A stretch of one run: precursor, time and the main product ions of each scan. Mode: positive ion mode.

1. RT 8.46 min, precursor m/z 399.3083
over 33%: 399.3107. up to 8%: 81.0723 101.0688 133.1057 182.0910 189.9942 191.0264 203.0665 226.9566 238.1537 242.8444 255.1261 264.8484 288.1071 295.1702 311.3011 317.9469 322.9812 337.9858 341.1533 346.9987 353.2304 357.0007 365.1637 369.1959 378.9470 397.2398 397.3252.

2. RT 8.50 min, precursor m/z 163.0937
over 33%: 163.0953. 8 to 33%: 105.0331 107.0580 119.0206 121.0791 123.0709 123.0956 124.0533 144.0782. up to 8%: 95.0589 110.1004 136.0878.

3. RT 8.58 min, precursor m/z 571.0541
over 33%: 571.0514. 8 to 33%: 80.9475 83.0869 90.9761 99.0785 119.0854 175.1322 184.8894 186.1225 197.1103 215.1496 253.1427 253.2319 253.8741 273.1879 286.1628 313.1879 315.9644 337.0622 337.0894 346.8227 394.2892 429.2593 458.2853 478.7805 529.7511 568.8430 569.3090.

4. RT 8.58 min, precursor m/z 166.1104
over 33%: 124.0860. 8 to 33%: 83.0607 125.0808. up to 8%: 84.0452 148.0874 149.0804.

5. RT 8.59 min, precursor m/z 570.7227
over 33%: 570.7181. 8 to 33%: 117.0906 133.0874 186.1204 307.9901 337.0991 344.7944. up to 8%: 211.0387 217.9993 236.0903 244.1678 295.2262 339.1138 347.0074 369.9361 371.2111 389.2498 438.2915 439.4462 443.0767 460.9976 510.0999 516.4533 540.5592 558.0800 559.9660.

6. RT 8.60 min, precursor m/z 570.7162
over 33%: 570.7190. 8 to 33%: 81.0301 117.0924 215.1416 244.1674. up to 8%: 115.0771 137.1340 157.0962 158.9538 164.0655 175.1301 181.1971 188.9782 224.1371 264.1518 268.9390 337.1028 345.2401 351.2171 363.9248 365.1340 366.9755 368.9981 408.2987 409.0349 525.3552 538.4063 555.3807.

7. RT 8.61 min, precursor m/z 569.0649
over 33%: 81.0318 87.9900 117.0930 135.0092 187.1086 226.9570 229.1546 253.1086 269.3044 273.1636 282.2700 310.3117 329.1884 337.0987 365.1359 421.8417 509.9392 526.7142 566.5560 567.2581. 8 to 33%: 101.0721 233.0248 314.1996 335.1903 342.7668 444.3717 449.2464 567.3620.

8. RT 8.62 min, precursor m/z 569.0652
over 33%: 81.0318 101.0900 117.0893 184.8875 186.1235 226.9481 252.8706 267.1776 273.1902 337.1086 338.0977 399.1949 401.3149 506.3554 567.2114. 8 to 33%: 157.0987 157.1245 175.1299 215.1414 218.9380 227.9561 244.1631 285.2743 287.1870 313.1977 379.8071 448.2842 564.3765.

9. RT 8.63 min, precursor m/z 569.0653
over 33%: 117.0948 184.8882 186.1247 215.1406 226.9537 244.1610. 8 to 33%: 81.0312 139.0699 141.0738 195.9727 216.9156 226.2630 228.8160 247.8323 262.1181 262.2000 267.1734 317.8807 352.8223 362.9196 487.3205 546.2910 563.3937 566.5886.

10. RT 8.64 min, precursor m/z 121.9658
over 33%: 121.9657. up to 8%: 82.9353 83.0652.

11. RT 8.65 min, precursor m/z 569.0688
over 33%: 186.1254 215.1500 226.9445 244.1681 267.1777 279.2162 310.3102 331.7244 346.7983 367.1600 389.2508 563.3744 567.3262. 8 to 33%: 75.0470 244.2469 313.1949 327.3310 337.0931 421.3595 425.2260 430.9098 537.3988 566.5526.

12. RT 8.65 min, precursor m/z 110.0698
over 33%: 97.0107 110.0716. 8 to 33%: 106.0167.

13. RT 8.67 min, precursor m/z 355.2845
over 33%: 355.2835. 8 to 33%: 216.9212 218.9139. up to 8%: 82.9461 90.9798 120.0802 153.1288 188.8853 215.1261 218.8696 226.9438 229.1398 245.0042 270.8849 286.9792 296.1472 308.9001 335.1499 353.2630.

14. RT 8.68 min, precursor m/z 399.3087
over 33%: 399.3096. up to 8%: 79.0556 85.0274 135.0696 146.0223 184.8878 201.0252 226.8968 247.9291 257.0744 257.1684 262.9351 263.0847 272.9657 298.1378 304.0480 315.8326 324.1143 327.2065 337.1041 344.1744 356.9419 363.8757 378.9897 387.0146 397.1478 397.2290 397.3114.

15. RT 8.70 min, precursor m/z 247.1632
over 33%: 124.0860. 8 to 33%: 125.0881 148.0865 247.1657. up to 8%: 91.0599 113.0727 165.1158 190.1064.

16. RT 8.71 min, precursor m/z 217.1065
over 33%: 217.1054. 8 to 33%: 80.9492 175.0512 175.0874 188.1111 201.1423. up to 8%: 90.9761 111.0601 134.0689 136.0466 148.0917 148.9005 172.1087 176.0949 177.1178 190.1000 191.9952 202.1242.

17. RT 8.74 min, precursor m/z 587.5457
over 33%: 587.5529. 8 to 33%: 186.1202 586.0438. up to 8%: 87.0442 175.1320 195.9639 198.8606 234.9842 235.9651 244.8923 267.1802 271.1028 302.2120 313.1946 315.1610 337.0961 388.9218 438.2595 449.2599 476.1368 505.3459 584.4459 585.2669 585.3353 585.8608.

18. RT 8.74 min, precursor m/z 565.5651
over 33%: 282.2843 310.3107 565.5621. 8 to 33%: 162.0466 200.1227 244.1604 249.1723 255.0983 281.2941 283.2848 284.2852 284.8101 285.0655 294.9426 299.3164 309.3269 311.3072 328.3110 335.6627 337.1064 385.2281 415.7513 458.4144 562.3635 562.6492 563.2941 563.3218 563.3770.

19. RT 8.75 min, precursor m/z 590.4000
over 33%: 587.5475 588.5492 590.3980. 8 to 33%: 186.1258 337.0992 496.8994 588.3783. up to 8%: 81.0326 99.0820 117.0948 133.0844 185.0518 187.1254 204.0817 215.1399 233.1718 247.8279 254.0569 267.1816 307.1603 323.1687 388.8481 420.7719 429.9327 435.9949 453.3262 528.0498 536.0907.

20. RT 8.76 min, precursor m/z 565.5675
over 33%: 282.2760 299.3077 309.3271 310.3089 565.5613. 8 to 33%: 158.9644 226.9508 281.2666 281.2939 283.2806 300.2871 311.3156 327.3324 373.3464 430.9075 472.7340 496.8877 547.5457 562.3197 563.3886. up to 8%: 145.9333 272.9356 310.0150 328.8953 428.3218 429.1991 562.3715 562.5040.

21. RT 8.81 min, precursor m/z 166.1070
over 33%: 124.0864. 8 to 33%: 125.0708 125.0862 149.0688. up to 8%: 84.0456.

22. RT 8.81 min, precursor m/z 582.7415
over 33%: 82.9439 117.0884 186.1233 195.9691 200.1192 216.9258 233.1739 244.1678 272.1416 273.1718 311.7226 321.8734 337.0970 535.5176 559.3567. 8 to 33%: 81.0726 157.1023 168.8965 197.0781 244.1460 262.2500 264.1823 286.9456 389.2438 466.8780 516.9748 554.3704 579.9903.

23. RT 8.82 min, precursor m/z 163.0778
over 33%: 90.9713 117.9579 117.9746 122.0705 123.0916 148.0833.

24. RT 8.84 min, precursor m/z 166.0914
over 33%: 124.0870. 8 to 33%: 107.0632 125.0702 148.0856.

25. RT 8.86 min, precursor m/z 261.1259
over 33%: 87.0429 120.9876 125.0831 126.0272 134.0851 149.0691 149.1283 172.0729 174.0900 189.1034 191.0972 214.0500 217.1454 219.1229 244.1161 259.1177.

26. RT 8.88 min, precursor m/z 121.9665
over 33%: 121.9651. up to 8%: 82.0634 107.0589.

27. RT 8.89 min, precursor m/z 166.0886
over 33%: 124.0865. 8 to 33%: 125.0878 148.0846.

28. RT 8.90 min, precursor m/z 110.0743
over 33%: 110.0704. 8 to 33%: 97.0094 106.0125. up to 8%: 83.0620.

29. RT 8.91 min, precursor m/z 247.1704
over 33%: 124.0866. 8 to 33%: 125.0931 165.1134 247.1681. up to 8%: 84.0640 148.0859 231.1322.

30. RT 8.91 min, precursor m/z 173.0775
over 33%: 173.0769. 8 to 33%: 130.0531. up to 8%: 101.0702 114.0742 157.0730.

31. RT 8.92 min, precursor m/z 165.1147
over 33%: 124.0858. 8 to 33%: 107.0620 123.0899 125.0828 148.0881 149.0903. up to 8%: 112.0861 137.1102 139.1048 147.0896.

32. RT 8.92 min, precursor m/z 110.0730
over 33%: 110.0721. 8 to 33%: 106.0161. up to 8%: 88.0008 95.0165 97.0099 97.9987 100.9463.

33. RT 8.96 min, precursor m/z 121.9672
over 33%: 121.9653. up to 8%: 80.0507 95.0854 98.9412 103.9472 106.0652.

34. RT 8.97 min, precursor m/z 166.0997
over 33%: 124.0858 166.0969. 8 to 33%: 125.0840 148.0872. up to 8%: 83.0603 84.0456 149.0812.

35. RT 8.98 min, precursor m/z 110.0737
over 33%: 110.0714. up to 8%: 88.0030 92.0481 97.0101 106.0097.

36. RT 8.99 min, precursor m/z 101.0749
over 33%: 101.0712. 8 to 33%: 83.0849.

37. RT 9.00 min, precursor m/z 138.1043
over 33%: 97.0737 98.0606 110.0753 114.0380 121.0886.

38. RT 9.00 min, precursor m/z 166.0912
over 33%: 124.0864. 8 to 33%: 125.0754 148.0850.

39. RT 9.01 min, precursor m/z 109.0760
over 33%: 109.0750. up to 8%: 95.5124.

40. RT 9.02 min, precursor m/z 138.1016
over 33%: 138.1006. 8 to 33%: 117.0692. up to 8%: 80.9468 121.0380.

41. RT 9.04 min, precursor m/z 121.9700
over 33%: 107.0645.

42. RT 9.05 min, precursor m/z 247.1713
over 33%: 124.0872. 8 to 33%: 125.0888. up to 8%: 80.9508 148.0862 206.1388.

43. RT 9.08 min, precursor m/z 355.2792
over 33%: 355.2832. up to 8%: 82.9481 90.9760 124.0781 164.0985 168.1111 171.0854 183.0659 185.9741 190.1008 192.0991 207.0749 209.0770 230.1367 239.0249 257.1268 271.1657 279.1749 280.2213 295.1628 311.3153 338.1896 353.1808 353.2622.

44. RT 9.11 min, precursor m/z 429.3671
over 33%: 90.9793 165.0913 226.9494 427.3076. 8 to 33%: 87.0597 95.0911 135.0819 137.0999 149.0944 151.0739 163.1107 166.0926 177.0956 179.0714 179.1119 185.1012 189.1311 191.1062 192.0808 199.1239 205.1200 219.1284 221.0798 275.1985 289.2111 304.2361 373.3076 427.2288.

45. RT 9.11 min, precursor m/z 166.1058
over 33%: 124.0858. 8 to 33%: 125.0832 148.0843. up to 8%: 83.0630 84.0451 107.0599 138.1014.

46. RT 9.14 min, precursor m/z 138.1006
over 33%: 138.1026. 8 to 33%: 83.0591 110.0807. up to 8%: 110.0670 121.0757.

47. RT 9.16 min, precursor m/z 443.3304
over 33%: 443.3310. 8 to 33%: 87.0388 95.0848 101.0728 107.9657 162.9990 170.0309 180.0564 258.0118 263.9633 274.8824 305.0936 333.1101 353.2056 396.1913 426.3975 441.3287. up to 8%: 110.1030 123.0384 172.0066 190.0702 203.0179 204.9279 236.1106 241.0216 254.1374 264.9033 326.9626.

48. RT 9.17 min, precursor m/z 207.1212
over 33%: 165.1136 207.1219. 8 to 33%: 83.0625 98.0723 119.0549 124.0854 127.1233 148.0860 149.0672 149.0883 151.0973 166.0983 166.1161 189.1018. up to 8%: 126.0639 136.0895 150.0708 150.1016 163.1095 164.0936 167.0959.

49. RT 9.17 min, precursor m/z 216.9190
over 33%: 80.9494 90.9764 174.1047 175.0947. 8 to 33%: 82.9456 118.0668 121.1635 135.0522 149.0875 158.0741 174.0782 189.0738.

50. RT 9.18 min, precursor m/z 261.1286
over 33%: 261.1286. 8 to 33%: 90.9767. up to 8%: 125.0736 126.0290 161.1051 169.0760 191.9800 203.1319 244.1145 259.1590.

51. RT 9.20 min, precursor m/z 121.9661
over 33%: 121.9651. up to 8%: 80.0444 103.9571.

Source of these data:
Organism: Homo sapiens
MS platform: impact
This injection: clinical group: healthy; extract: ethanol-water (9:1); material: feces; method: C18 reverse phase, ESI positive, Maxis Impact HD; time: day 18
Data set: Malawi Legume Study
Repository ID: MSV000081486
